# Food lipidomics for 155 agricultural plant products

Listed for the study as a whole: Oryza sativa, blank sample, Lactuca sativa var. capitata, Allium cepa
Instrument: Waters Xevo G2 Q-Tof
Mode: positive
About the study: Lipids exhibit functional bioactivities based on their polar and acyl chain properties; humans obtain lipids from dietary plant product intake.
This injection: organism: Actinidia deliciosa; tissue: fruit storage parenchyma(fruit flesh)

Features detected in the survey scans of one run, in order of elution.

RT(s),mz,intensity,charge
512,963.670,6.2e2,-
512,959.851,4.3e2,-
512,690.520,3.7e2,-
514,895.720,7.1e2,-
514,837.786,3.1e2,-
516,898.793,7.5e2,-
516,976.858,6.4e2,-
516,836.764,6.0e2,-
516,972.813,5.9e2,-
516,155.120,2.6e2,-
518,922.738,9.7e2,-
518,890.723,6.3e2,-
518,1056.922,4.4e2,-
518,714.482,2.8e2,-
519,706.625,5.6e2,-
519,1004.871,5.2e2,-
519,998.839,4.9e2,-
519,975.819,4.5e2,-
519,901.515,3.7e2,-
519,129.102,3.7e2,-
519,891.712,3.5e2,-
519,199.169,3.1e2,-
521,979.847,8.1e2,-
521,984.847,3.3e2,-
521,690.503,3.2e2,-
521,716.505,2.6e2,-
522,147.933,8.0e2,-
522,988.852,7.6e2,-
522,1002.854,6.2e2,-
522,985.854,4.7e2,-
522,706.643,3.6e2,-
524,940.811,6.2e2,-
524,1057.895,5.4e2,-
524,599.512,4.0e2,-
524,1014.855,3.9e2,-
526,996.857,6.8e2,-
526,1057.935,5.2e2,-
526,410.388,4.9e2,-
526,933.781,3.6e2,-
527,980.865,9.9e2,-
527,171.151,3.9e2,-
527,190.961,3.9e2,-
527,714.520,2.3e2,-
528,931.757,8.7e2,-
528,188.961,4.6e2,-
528,760.694,2.8e2,-
529,893.840,9.2e2,-
529,892.750,8.7e2,-
529,899.796,2.8e2,-
529,1279.354,2.4e2,-
530,958.791,5.2e2,-
530,936.817,3.8e2,-
530,981.893,3.4e2,-
530,151.122,3.0e2,-
530,865.793,2.8e2,-
530,171.143,2.8e2,-
532,687.613,9.4e2,-
532,393.345,7.7e2,-
532,866.805,5.8e2,-
532,203.181,4.2e2,-
532,899.740,3.4e2,-
534,188.957,7.0e2,-
534,782.530,4.6e2,-
534,169.127,3.6e2,-
534,189.161,3.2e2,-
534,1374.191,3.0e2,-
536,947.840,8.8e2,-
536,1370.269,5.1e2,-
536,784.511,5.0e2,-
536,733.670,4.8e2,-
536,205.194,2.9e2,-
538,958.858,9.6e2,-
538,734.683,9.3e2,-
538,733.657,8.6e2,-
538,990.863,6.6e2,-
538,111.093,4.6e2,-
538,839.804,2.7e2,-
540,923.751,9.1e2,1
540,1032.923,8.5e2,1
540,838.788,5.8e2,-
540,714.508,3.9e2,-
542,1021.906,7.1e2,-
542,902.619,2.7e2,-
544,864.806,9.3e2,1
544,941.839,7.4e2,-
544,894.760,4.6e2,-
544,139.122,4.4e2,-
544,976.862,4.0e2,-
544,986.869,3.5e2,-
544,1004.882,3.4e2,-
544,1016.887,3.3e2,-
544,891.741,2.3e2,-
544,892.735,4.3e2,-
544,207.158,4.0e2,-
545,706.656,9.5e2,1
545,1007.876,3.1e2,-
545,715.514,2.5e2,-
546,892.835,7.5e2,-
546,125.108,3.2e2,-
547,215.012,4.4e2,-
547,896.769,3.3e2,-
548,1044.919,9.1e2,1
548,139.126,2.5e2,-
549,410.379,4.6e2,-
549,251.188,3.6e2,-
549,170.130,9.7e2,-
549,409.376,7.5e2,-
549,934.771,6.0e2,-
550,1353.379,5.4e2,-
550,999.859,4.5e2,-
550,893.725,3.7e2,-
550,1028.880,2.4e2,-
550,1002.877,2.2e2,-
551,984.878,5.8e2,-
551,128.106,4.0e2,-
551,1058.941,3.5e2,-
551,1351.391,2.8e2,-
551,149.931,7.5e2,-
551,943.866,4.6e2,-
551,151.122,4.1e2,-
551,424.408,3.7e2,-
551,1354.366,2.7e2,-
551,897.773,2.5e2,1
552,149.023,9.2e2,-
552,959.800,7.1e2,-
552,950.758,4.4e2,-
553,720.674,9.2e2,-
553,383.365,5.9e2,-
553,960.785,4.3e2,-
553,167.032,3.5e2,-
553,903.813,3.4e2,-
553,137.106,2.7e2,-
553,139.121,2.5e2,-
553,853.801,8.3e2,-
553,147.928,5.7e2,-
553,410.382,5.5e2,-
553,171.147,5.3e2,-
553,183.140,5.0e2,-
553,868.736,3.8e2,-
553,942.827,3.6e2,-
553,392.291,3.6e2,-
553,279.159,2.8e2,-
553,983.852,2.7e2,-
553,169.132,9.3e2,-
553,190.958,6.1e2,-
553,1034.933,3.0e2,-
554,992.874,1.0e3,1
554,721.658,6.1e2,-
554,892.747,4.4e2,-
554,693.626,3.6e2,-
554,822.757,2.8e2,-
554,170.124,6.0e2,-
554,916.808,5.3e2,-
554,944.871,3.5e2,-
554,1007.890,3.2e2,-
554,921.858,3.1e2,-
554,215.015,2.5e2,-
554,917.829,6.7e2,-
554,411.393,4.9e2,-
554,892.702,2.2e2,-
554,169.125,7.5e2,-
554,917.865,4.0e2,-
554,427.384,3.3e2,-
555,391.288,1.0e3,-
555,992.839,6.6e2,-
555,969.871,5.8e2,-
555,897.774,3.6e2,-
555,689.621,3.4e2,-
555,129.104,3.3e2,-
555,1023.896,2.6e2,-
555,1028.906,2.6e2,-
555,170.128,9.0e2,-
555,969.849,8.5e2,-
555,721.671,5.4e2,-
555,427.375,4.9e2,-
555,917.802,3.3e2,-
555,111.092,9.3e2,-
555,994.881,7.0e2,-
555,692.626,6.8e2,-
555,693.642,3.7e2,-
555,996.929,2.9e2,-
556,993.860,6.3e2,-
556,301.220,4.2e2,-
556,383.370,4.2e2,-
556,714.508,3.3e2,-
556,1383.283,2.5e2,-
556,169.131,7.6e2,-
556,1008.908,6.4e2,-
556,985.818,6.3e2,1
556,997.902,4.5e2,-
556,892.811,3.7e2,-
556,899.785,3.4e2,-
556,895.749,2.4e2,-
557,1022.900,9.4e2,-
557,945.890,3.9e2,-
557,1010.900,3.6e2,-
557,784.528,5.0e2,-
557,338.342,3.4e2,-
557,151.125,3.3e2,-
557,709.656,3.0e2,-
558,1023.916,6.5e2,1
558,1371.202,5.7e2,-
558,884.772,5.7e2,-
558,922.852,3.9e2,-
558,898.787,3.6e2,-
558,410.392,3.1e2,-
558,699.603,3.0e2,-
558,893.741,2.7e2,-
558,1383.239,2.3e2,-
559,735.669,7.5e2,-
559,996.877,7.0e2,-
559,721.651,5.8e2,-
559,1376.217,5.0e2,1
559,708.662,3.5e2,-
559,723.677,2.2e2,-
560,169.136,5.0e2,-
560,890.719,4.1e2,-
560,1354.240,3.6e2,-
560,926.750,2.8e2,-
560,934.858,2.4e2,-
561,783.520,4.4e2,-
561,203.179,2.4e2,-
562,395.367,8.1e2,-
562,1020.921,7.0e2,-
562,918.843,5.6e2,-
562,679.619,5.1e2,-
562,908.833,3.8e2,-
562,970.887,3.4e2,-
562,1034.912,3.3e2,-
562,125.110,3.3e2,-
562,1036.911,2.8e2,-
563,942.851,9.8e2,1
563,933.848,9.4e2,-
563,125.106,5.0e2,-
563,926.785,4.4e2,-
563,281.248,4.1e2,-
563,1360.225,4.1e2,-
563,785.518,3.7e2,-
563,215.019,3.6e2,-
563,114.093,3.6e2,-
563,1386.297,3.2e2,-
563,129.100,2.9e2,-
563,1376.201,2.9e2,-
563,149.019,2.5e2,-
564,971.886,8.6e2,-
564,969.853,7.0e2,-
564,149.934,6.9e2,-
564,171.149,5.7e2,-
564,737.695,4.3e2,-
564,139.124,4.1e2,-
564,933.884,3.7e2,-
564,925.776,3.4e2,-
564,984.888,3.2e2,-
564,338.345,3.0e2,-
565,968.862,7.8e2,-
565,301.215,7.3e2,-
565,735.681,5.8e2,-
565,890.735,3.9e2,1
565,156.137,2.9e2,-
566,395.375,8.4e2,-
566,985.893,2.5e2,-
567,736.692,8.9e2,-
567,1008.872,4.5e2,-
567,893.746,3.4e2,-
567,708.676,4.1e2,-
567,167.034,3.9e2,-
567,114.090,2.6e2,-
568,427.378,5.4e2,1
568,399.393,5.1e2,-
568,937.813,4.5e2,-
568,986.867,3.6e2,-
568,699.595,3.3e2,-
568,690.510,2.7e2,-
568,936.796,7.9e2,-
568,677.623,7.8e2,-
568,1001.904,2.4e2,-
568,951.767,3.4e2,1
568,737.692,3.3e2,-
568,723.654,3.1e2,-
568,997.878,6.7e2,-
568,149.925,6.1e2,-
568,708.651,3.9e2,-
568,427.372,2.8e2,-
568,900.808,2.6e2,-
568,1049.919,2.6e2,-
569,128.108,4.3e2,-
569,392.289,3.1e2,-
569,219.175,2.4e2,-
569,716.528,2.3e2,-
569,183.147,5.0e2,-
569,188.962,4.8e2,-
569,171.146,3.5e2,-
569,1009.891,3.9e2,-
569,891.719,3.4e2,-
569,190.960,7.3e2,-
569,183.152,5.1e2,-
569,722.692,5.0e2,-
569,866.806,4.8e2,1
569,1046.907,4.5e2,-
569,970.865,2.9e2,-
569,167.033,2.8e2,-
570,1021.879,5.4e2,-
570,395.369,3.6e2,-
570,997.853,3.5e2,-
570,171.157,2.6e2,-
570,1021.905,7.8e2,-
570,999.902,5.1e2,-
570,171.151,4.7e2,-
570,207.161,3.7e2,-
570,896.747,5.3e2,1
570,1034.933,4.0e2,-
570,890.745,3.6e2,-
570,677.598,3.3e2,-
570,111.090,5.1e2,-
570,969.874,3.5e2,-
571,968.848,6.3e2,-
571,188.959,5.6e2,-
571,962.812,5.3e2,-
571,995.870,4.0e2,-
571,890.708,4.0e2,-
571,974.867,3.8e2,-
571,1046.925,3.3e2,-
571,215.021,3.0e2,-
571,971.853,5.9e2,-
571,129.105,3.5e2,-
571,142.122,4.7e2,-
571,895.752,3.9e2,-
571,114.094,3.5e2,-
571,1425.396,3.4e2,-
572,183.151,7.4e2,-
572,736.692,5.8e2,-
572,892.813,4.5e2,-
572,896.776,3.6e2,-
572,880.815,2.9e2,-
572,111.096,5.6e2,-
572,972.852,4.4e2,-
572,215.017,2.9e2,-
572,960.898,2.5e2,-
572,720.668,5.1e2,-
572,398.386,4.6e2,-
572,970.865,4.5e2,-
572,171.146,4.2e2,-
572,936.769,3.8e2,-
572,933.865,2.8e2,-
573,969.841,6.8e2,-
573,890.734,6.3e2,-
573,959.848,4.2e2,-
573,968.866,9.2e2,-
573,972.902,6.4e2,-
573,1010.876,3.5e2,-
573,279.159,3.4e2,-
573,392.281,3.1e2,-
573,147.928,8.8e2,-
573,111.093,7.8e2,-
573,1426.367,3.4e2,-
573,139.119,3.0e2,-
574,1027.903,4.4e2,-
574,125.111,4.3e2,-
574,933.849,3.0e2,-
574,969.859,4.7e2,-
574,1425.409,4.4e2,-
574,962.827,3.7e2,-
574,149.934,6.4e2,-
574,139.125,4.4e2,-
574,209.077,3.7e2,-
574,935.794,3.6e2,-
574,410.394,3.0e2,-
575,971.894,5.7e2,-
575,720.659,4.7e2,-
575,1426.411,2.7e2,-
575,892.862,2.7e2,-
575,118.088,2.6e2,-
575,972.889,9.6e2,-
575,959.872,7.4e2,-
575,171.151,5.0e2,-
575,918.853,3.8e2,1
575,987.833,3.0e2,-
575,893.743,2.6e2,-
575,338.340,2.5e2,-
575,129.103,4.0e2,-
575,1072.963,2.5e2,-
575,149.025,9.6e2,-
575,190.955,8.1e2,-
575,932.869,8.0e2,-
575,893.818,4.8e2,-
575,892.829,3.4e2,-
575,871.568,2.8e2,-
575,1072.935,2.6e2,-
575,1011.929,2.5e2,-
576,301.219,7.1e2,-
576,1026.895,4.9e2,-
576,167.036,3.2e2,-
576,970.882,2.6e2,-
576,125.107,3.7e2,-
576,1000.869,3.3e2,-
576,936.796,3.2e2,-
576,972.879,7.6e2,-
576,1013.881,3.3e2,-
577,338.346,4.4e2,-
577,933.860,3.7e2,-
